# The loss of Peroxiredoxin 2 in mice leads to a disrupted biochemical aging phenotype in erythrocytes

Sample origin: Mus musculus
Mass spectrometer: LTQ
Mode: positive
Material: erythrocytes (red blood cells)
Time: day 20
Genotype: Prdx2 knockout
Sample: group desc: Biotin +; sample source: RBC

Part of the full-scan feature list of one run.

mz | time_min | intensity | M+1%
176.1 | 0.70 | 1.9e5 | 9
373.9 | 0.70 | 1.2e5 | -
132.1 | 0.73 | 6.9e5 | 8
138.1 | 0.73 | 6.4e4 | -
116.1 | 0.76 | 4.2e5 | -
162.1 | 0.76 | 6.9e4 | -
369.3 | 0.78 | 7.1e4 | 30
230.1 | 0.80 | 1.9e5 | 16
457.1 | 0.80 | 1.6e5 | 25
335.0 | 0.84 | 1.7e5 | -
306.1 | 0.89 | 8.1e4 | 19
160.1 | 0.90 | 4.1e5 | 10
219.1 | 1.00 | 1.0e5 | 16
118.1 | 1.01 | 2.3e5 | -
130.1 | 1.03 | 7.2e4 | -
204.1 | 1.06 | 1.6e6 | 12
170.0 | 1.09 | 1.1e7 | 9
338.8 | 1.09 | 3.1e5 | 19
348.1 | 1.10 | 9.2e5 | 12
153.1 | 1.12 | 3.7e7 | 7
304.8 | 1.12 | 1.1e6 | 8
338.1 | 1.13 | 4.0e5 | -
304.0 | 1.13 | 2.0e5 | -
150.1 | 1.14 | 6.1e5 | -
151.1 | 1.14 | 1.9e5 | -
308.1 | 1.16 | 1.5e7 | 12
614.8 | 1.16 | 1.0e6 | 28
114.2 | 1.16 | 2.7e5 | -
923.6 | 1.16 | 7.7e4 | -
123.1 | 1.17 | 4.3e5 | -
137.1 | 1.18 | 5.3e5 | 8
348.9 | 1.23 | 7.3e4 | 15
664.0 | 1.24 | 2.1e6 | 26
332.6 | 1.24 | 2.6e5 | 7
262.1 | 1.25 | 1.6e5 | 14
202.1 | 1.27 | 1.3e5 | 18
129.1 | 1.30 | 7.5e4 | -
360.1 | 1.30 | 6.8e4 | 17
124.0 | 1.30 | 1.0e6 | 5
290.1 | 1.30 | 6.3e5 | 13
107.1 | 1.30 | 4.0e5 | 6
138.9 | 1.30 | 2.4e5 | 8
130.1 | 1.31 | 6.4e4 | -
186.1 | 1.35 | 1.3e7 | 12
613.2 | 1.35 | 5.9e6 | 28
919.1 | 1.35 | 3.0e5 | -
920.9 | 1.35 | 1.0e5 | 52
307.2 | 1.35 | 1.7e7 | 12
185.2 | 1.35 | 6.1e5 | -
371.0 | 1.35 | 1.0e5 | 33
182.1 | 1.35 | 7.1e4 | -
388.2 | 1.40 | 1.1e5 | 23
132.1 | 1.45 | 1.4e5 | -
138.2 | 1.50 | 1.1e5 | -
135.1 | 1.51 | 4.3e7 | 7
268.8 | 1.51 | 1.8e6 | 8
195.1 | 1.51 | 1.3e5 | -
528.8 | 1.51 | 1.0e5 | 22
268.2 | 1.51 | 2.0e5 | -
132.1 | 1.52 | 4.7e5 | 15
126.1 | 1.55 | 2.0e5 | -
169.1 | 1.61 | 1.2e5 | -
168.1 | 1.67 | 1.3e5 | -
100.2 | 1.67 | 7.9e4 | -
121.1 | 1.77 | 6.3e4 | -
185.1 | 1.82 | 7.5e4 | -
174.1 | 1.85 | 3.0e7 | 10
347.0 | 1.85 | 1.0e6 | 17
234.0 | 1.85 | 8.6e4 | -
173.2 | 1.86 | 1.7e6 | -
172.3 | 1.86 | 1.3e5 | -
567.9 | 1.86 | 1.2e5 | 29
247.1 | 1.87 | 1.2e5 | 15
166.1 | 1.88 | 2.4e5 | -
100.1 | 1.90 | 2.4e5 | 11
121.1 | 1.91 | 6.5e4 | -
195.9 | 1.94 | 1.7e5 | -
212.0 | 1.98 | 1.3e5 | -
220.0 | 2.05 | 7.1e4 | -
129.1 | 2.18 | 9.3e4 | -
146.1 | 2.18 | 6.5e4 | -
210.1 | 2.22 | 2.1e7 | 12
419.0 | 2.22 | 1.1e6 | 33
418.3 | 2.22 | 4.6e5 | -
256.1 | 2.26 | 7.5e4 | 18
316.2 | 2.27 | 8.3e4 | 20
130.2 | 2.31 | 1.0e6 | 11
240.1 | 2.31 | 1.1e5 | 17
300.3 | 2.33 | 6.8e4 | 13
114.1 | 2.49 | 6.9e5 | 9
201.0 | 2.50 | 7.7e4 | -
199.0 | 2.54 | 6.7e4 | -
124.1 | 2.56 | 9.9e4 | -
197.0 | 2.58 | 3.2e5 | -
198.0 | 2.58 | 1.2e5 | -
185.9 | 2.60 | 2.9e6 | -
170.1 | 2.60 | 1.1e6 | 14
186.9 | 2.60 | 7.0e5 | 15
191.1 | 2.60 | 3.1e5 | -
359.0 | 2.60 | 2.2e5 | -
336.9 | 2.60 | 1.5e5 | -
359.9 | 2.60 | 1.3e5 | 28
192.1 | 2.60 | 1.0e5 | -
337.8 | 2.60 | 6.6e4 | -
169.1 | 2.60 | 4.4e6 | -
168.1 | 2.60 | 8.2e5 | -
336.7 | 2.60 | 1.5e5 | -
358.2 | 2.60 | 1.1e5 | -
190.1 | 2.60 | 6.5e4 | -
352.8 | 2.61 | 2.0e5 | -
374.9 | 2.61 | 9.8e4 | 18
351.8 | 2.61 | 9.0e4 | -
167.0 | 2.61 | 6.9e4 | -
458.1 | 2.62 | 2.3e5 | 23
384.3 | 2.62 | 1.0e5 | -
185.1 | 2.63 | 1.0e7 | -
368.8 | 2.63 | 2.9e6 | 16
201.9 | 2.63 | 2.8e6 | 10
368.0 | 2.63 | 5.7e5 | -
207.1 | 2.63 | 4.4e5 | 13
457.1 | 2.63 | 4.0e5 | -
390.9 | 2.63 | 3.9e5 | 20
605.9 | 2.63 | 1.3e5 | 43
383.8 | 2.63 | 8.8e4 | -
244.9 | 2.63 | 7.2e4 | -
591.0 | 2.63 | 7.1e4 | 28
201.3 | 2.63 | 6.4e5 | -
384.8 | 2.63 | 2.0e5 | -
344.1 | 2.68 | 6.4e4 | 22
398.7 | 2.74 | 1.2e6 | 33
593.7 | 2.74 | 1.1e5 | 55
259.8 | 2.74 | 7.4e4 | -
200.0 | 2.75 | 4.8e7 | 10
202.0 | 2.75 | 1.4e7 | 10
400.7 | 2.75 | 7.3e5 | 27
398.0 | 2.75 | 1.9e5 | -
367.7 | 2.75 | 8.9e4 | -
186.0 | 2.79 | 9.5e4 | -
430.2 | 2.79 | 6.7e4 | 23
123.1 | 2.81 | 1.1e5 | -
388.2 | 2.84 | 6.5e4 | 22
244.0 | 2.95 | 1.2e7 | 15
246.0 | 2.95 | 1.0e7 | 10
488.6 | 2.95 | 2.9e5 | -
490.6 | 2.95 | 1.3e5 | 19
486.5 | 2.95 | 1.3e5 | 17
197.1 | 2.99 | 2.2e5 | -
214.0 | 2.99 | 8.9e4 | -
432.2 | 2.99 | 8.0e4 | 21
142.1 | 2.99 | 7.1e4 | -
195.9 | 2.99 | 2.5e5 | -
182.1 | 3.09 | 8.0e4 | -
299.1 | 3.11 | 7.7e5 | 16
476.2 | 3.12 | 6.4e4 | 21
448.6 | 3.17 | 1.7e5 | -
348.1 | 3.17 | 8.2e4 | 12
234.0 | 3.18 | 1.3e7 | 10
217.1 | 3.18 | 8.0e6 | 10
454.8 | 3.18 | 1.0e6 | 21
239.1 | 3.18 | 6.5e5 | 11
450.7 | 3.18 | 1.7e5 | -
139.2 | 3.18 | 1.7e5 | 10
275.9 | 3.18 | 1.6e5 | 25
442.0 | 3.24 | 1.7e5 | 31
327.1 | 3.26 | 3.9e5 | 20
361.1 | 3.26 | 6.9e4 | 23
173.0 | 3.40 | 1.5e5 | -
151.1 | 3.41 | 2.1e6 | 17
150.2 | 3.41 | 2.4e5 | -
124.1 | 3.48 | 9.2e4 | -
394.4 | 3.50 | 7.4e4 | -
166.1 | 3.54 | 9.8e4 | -
204.1 | 3.55 | 4.5e5 | -
205.1 | 3.55 | 1.2e5 | -
379.6 | 3.55 | 8.3e4 | 41
181.1 | 3.55 | 7.4e6 | -
199.0 | 3.55 | 4.9e6 | 15
182.1 | 3.55 | 2.0e6 | 17
203.1 | 3.55 | 1.5e6 | -
376.6 | 3.55 | 2.1e5 | -
382.9 | 3.55 | 1.6e5 | -
239.9 | 3.55 | 1.3e5 | -
596.8 | 3.55 | 1.1e5 | 25
594.9 | 3.55 | 1.0e5 | 57
361.9 | 3.55 | 1.0e5 | -
315.0 | 3.55 | 9.5e4 | 35
197.9 | 3.56 | 1.8e7 | -
180.2 | 3.56 | 1.1e6 | -
377.6 | 3.56 | 6.4e5 | -
136.2 | 3.56 | 2.2e5 | 19
579.1 | 3.56 | 1.1e5 | 59
417.3 | 3.56 | 1.0e5 | 37
446.9 | 3.56 | 1.0e5 | 48
179.2 | 3.56 | 8.4e4 | -
593.9 | 3.56 | 7.6e4 | -
359.5 | 3.56 | 7.5e4 | -
425.2 | 3.56 | 6.4e4 | -
135.1 | 3.57 | 6.7e5 | -
377.1 | 3.57 | 2.7e5 | -
202.1 | 3.57 | 2.5e5 | -
445.9 | 3.57 | 1.6e5 | -
445.0 | 3.57 | 8.5e4 | -
134.2 | 3.57 | 8.2e4 | -
423.2 | 3.57 | 7.9e4 | -
464.0 | 3.58 | 8.4e4 | 25
322.1 | 3.62 | 1.1e5 | 24
124.1 | 3.62 | 8.3e4 | -
190.0 | 3.64 | 7.4e4 | -
464.0 | 3.66 | 7.3e4 | 26
315.9 | 3.78 | 9.8e4 | 21
151.1 | 3.79 | 5.5e5 | -
167.0 | 3.79 | 2.4e5 | -
172.1 | 3.79 | 1.3e5 | -
298.8 | 3.79 | 8.7e4 | -
150.1 | 3.80 | 1.6e6 | -
149.0 | 3.80 | 1.2e5 | -
101.2 | 3.80 | 6.6e4 | -
377.1 | 3.81 | 1.2e5 | -
376.2 | 3.81 | 6.9e4 | -
378.0 | 3.82 | 1.7e5 | 33
254.0 | 3.82 | 1.7e5 | 22
127.1 | 3.82 | 8.0e4 | -
361.1 | 3.91 | 1.5e5 | 26
206.1 | 3.93 | 1.2e5 | -
321.0 | 3.95 | 7.4e4 | 33
318.9 | 3.96 | 2.9e5 | -
319.9 | 3.96 | 1.7e5 | -
288.2 | 3.96 | 1.6e5 | 26
324.2 | 3.96 | 1.5e5 | 35
302.1 | 3.96 | 1.4e5 | -
301.2 | 3.96 | 1.0e5 | -
303.1 | 3.96 | 7.5e4 | -
317.8 | 3.96 | 6.7e4 | -
190.1 | 3.97 | 8.1e4 | -
221.9 | 3.97 | 6.4e4 | -
229.1 | 4.07 | 7.4e4 | -
104.2 | 4.07 | 6.9e4 | -
342.1 | 4.17 | 2.4e5 | 17
211.9 | 4.18 | 1.5e6 | 25
195.1 | 4.18 | 3.2e5 | -
254.0 | 4.18 | 1.2e5 | -
217.1 | 4.19 | 1.2e5 | -
671.1 | 4.23 | 6.9e4 | 47
278.2 | 4.24 | 1.1e7 | 22
591.0 | 4.24 | 8.6e4 | 60
450.1 | 4.24 | 7.6e5 | 23
455.2 | 4.24 | 6.7e5 | 21
433.3 | 4.24 | 8.6e4 | 38
394.4 | 4.39 | 6.5e4 | -
229.1 | 4.41 | 8.9e4 | -
810.9 | 4.41 | 8.7e4 | 30
104.2 | 4.41 | 7.6e4 | -
273.1 | 4.41 | 6.6e4 | -
426.1 | 4.46 | 6.7e4 | -
470.1 | 4.52 | 2.6e6 | 25
453.2 | 4.52 | 2.4e5 | 27
475.2 | 4.53 | 9.4e5 | 24
226.0 | 4.58 | 8.0e5 | -
227.0 | 4.58 | 2.6e5 | 23
225.3 | 4.58 | 1.7e5 | -
268.0 | 4.58 | 9.1e4 | -
231.1 | 4.58 | 8.9e4 | -
210.0 | 4.58 | 6.6e4 | -
209.1 | 4.58 | 1.5e5 | -
490.0 | 4.59 | 1.1e6 | 25
495.2 | 4.59 | 2.4e5 | 22
473.2 | 4.59 | 9.4e4 | 45
514.2 | 4.60 | 1.6e5 | 19
394.4 | 4.60 | 6.7e4 | -
316.3 | 4.60 | 6.4e4 | 31
332.0 | 4.62 | 1.2e5 | -
314.1 | 4.62 | 1.0e5 | -
330.9 | 4.63 | 2.6e5 | -
426.1 | 4.63 | 9.4e4 | 26
330.0 | 4.63 | 9.2e4 | -
268.2 | 4.63 | 7.8e4 | -
431.2 | 4.63 | 6.5e4 | 33
615.2 | 4.67 | 6.4e4 | 31
173.0 | 4.67 | 1.3e5 | -
223.0 | 4.69 | 3.4e5 | 17
567.7 | 4.72 | 7.9e4 | -
576.6 | 4.72 | 7.8e4 | -
440.1 | 4.73 | 7.2e4 | -
594.2 | 4.74 | 1.2e5 | -
595.2 | 4.74 | 8.5e4 | 47
602.9 | 4.74 | 1.5e5 | -
603.9 | 4.74 | 1.1e5 | 22
612.7 | 4.75 | 1.5e5 | 42
611.8 | 4.75 | 1.4e5 | -
489.3 | 4.75 | 1.2e5 | 21
484.2 | 4.75 | 9.0e4 | 31
760.1 | 4.75 | 8.0e4 | -
620.6 | 4.76 | 2.1e5 | -
621.7 | 4.76 | 1.7e5 | -
629.4 | 4.76 | 2.2e5 | -
533.4 | 4.76 | 1.3e5 | 32
782.3 | 4.76 | 1.2e5 | -
810.8 | 4.76 | 1.1e5 | 66
528.3 | 4.76 | 1.1e5 | 36
625.9 | 4.76 | 9.6e4 | 43
229.2 | 4.76 | 7.6e4 | -
635.5 | 4.76 | 7.1e4 | -
638.2 | 4.77 | 2.2e5 | 50
543.0 | 4.77 | 1.0e5 | 37
640.2 | 4.77 | 9.6e4 | -
634.7 | 4.77 | 8.1e4 | -
636.8 | 4.77 | 6.4e4 | -
647.1 | 4.78 | 2.5e5 | 54
542.2 | 4.78 | 1.2e5 | -
649.1 | 4.78 | 1.1e5 | -
643.5 | 4.78 | 9.2e4 | -
188.0 | 4.78 | 7.2e4 | -
804.1 | 4.78 | 6.6e4 | -
656.8 | 4.79 | 2.3e5 | 50
655.8 | 4.79 | 2.0e5 | -
549.5 | 4.79 | 1.6e5 | -
550.3 | 4.79 | 1.3e5 | -
551.2 | 4.79 | 1.3e5 | -
171.2 | 4.79 | 1.1e5 | -
815.3 | 4.79 | 8.3e4 | 18
645.5 | 4.79 | 7.8e4 | -
546.9 | 4.79 | 7.5e4 | -
539.8 | 4.79 | 6.8e4 | 32
664.6 | 4.79 | 2.5e5 | -
557.7 | 4.79 | 2.3e5 | -
674.4 | 4.79 | 2.1e5 | 60
556.9 | 4.79 | 2.0e5 | -
665.6 | 4.79 | 1.9e5 | 45
837.3 | 4.79 | 1.1e5 | 64
158.2 | 4.79 | 1.1e5 | -
661.1 | 4.79 | 9.6e4 | -
565.8 | 4.79 | 9.0e4 | -
559.4 | 4.79 | 8.7e4 | 37
659.8 | 4.79 | 7.7e4 | -
662.0 | 4.79 | 6.8e4 | -
682.2 | 4.80 | 3.4e5 | 52
571.5 | 4.80 | 3.0e5 | 32
564.2 | 4.80 | 2.8e5 | -
673.4 | 4.80 | 2.6e5 | -
578.9 | 4.80 | 2.3e5 | -
572.4 | 4.80 | 2.2e5 | 50
678.8 | 4.80 | 1.3e5 | 53
669.9 | 4.80 | 1.2e5 | -
568.7 | 4.80 | 8.8e4 | -
848.1 | 4.80 | 8.4e4 | 66
691.0 | 4.81 | 2.7e5 | -
691.9 | 4.81 | 2.2e5 | -
684.3 | 4.81 | 2.2e5 | 34
256.0 | 4.81 | 1.8e5 | 19
576.2 | 4.81 | 1.2e5 | -
687.5 | 4.81 | 1.2e5 | 60
244.2 | 4.81 | 1.2e5 | -
581.6 | 4.81 | 1.2e5 | 41
689.4 | 4.81 | 9.0e4 | -
394.5 | 4.81 | 8.3e4 | -
578.3 | 4.81 | 7.6e4 | -
577.3 | 4.81 | 7.5e4 | -
566.7 | 4.81 | 7.0e4 | -
272.1 | 4.81 | 6.7e4 | -
700.0 | 4.81 | 3.7e5 | 49
593.6 | 4.81 | 3.4e5 | 50
587.0 | 4.81 | 3.1e5 | 46
708.6 | 4.81 | 2.9e5 | -
586.2 | 4.81 | 2.2e5 | -
692.9 | 4.81 | 1.8e5 | 39
870.4 | 4.81 | 1.4e5 | 34
696.3 | 4.81 | 1.4e5 | 29
860.4 | 4.81 | 6.6e4 | -
600.9 | 4.82 | 4.6e5 | -
608.4 | 4.82 | 3.4e5 | -
601.8 | 4.82 | 3.3e5 | -
717.4 | 4.82 | 3.2e5 | 71
709.6 | 4.82 | 2.7e5 | 46
595.3 | 4.82 | 1.5e5 | -
705.3 | 4.82 | 1.3e5 | -
590.8 | 4.82 | 1.3e5 | -
881.3 | 4.82 | 1.2e5 | 49
448.0 | 4.82 | 1.1e5 | 26
714.0 | 4.82 | 9.9e4 | -
722.7 | 4.82 | 8.8e4 | 55
614.3 | 4.82 | 7.4e4 | -
603.5 | 4.82 | 7.3e4 | -
707.4 | 4.82 | 6.9e4 | -
616.2 | 4.83 | 7.7e5 | 41
726.3 | 4.83 | 3.2e5 | 64
609.2 | 4.83 | 2.6e5 | -
736.2 | 4.83 | 2.6e5 | -
735.1 | 4.83 | 2.3e5 | -
609.9 | 4.83 | 2.1e5 | 24
728.1 | 4.83 | 1.1e5 | -
605.6 | 4.83 | 1.0e5 | -
731.7 | 4.83 | 9.6e4 | 60
728.8 | 4.83 | 9.5e4 | 44
724.6 | 4.83 | 8.6e4 | -
623.7 | 4.83 | 2.9e5 | 53
744.0 | 4.83 | 2.9e5 | -
622.9 | 4.83 | 2.8e5 | -
752.7 | 4.83 | 1.9e5 | -
740.3 | 4.83 | 8.8e4 | -
625.1 | 4.83 | 8.8e4 | -
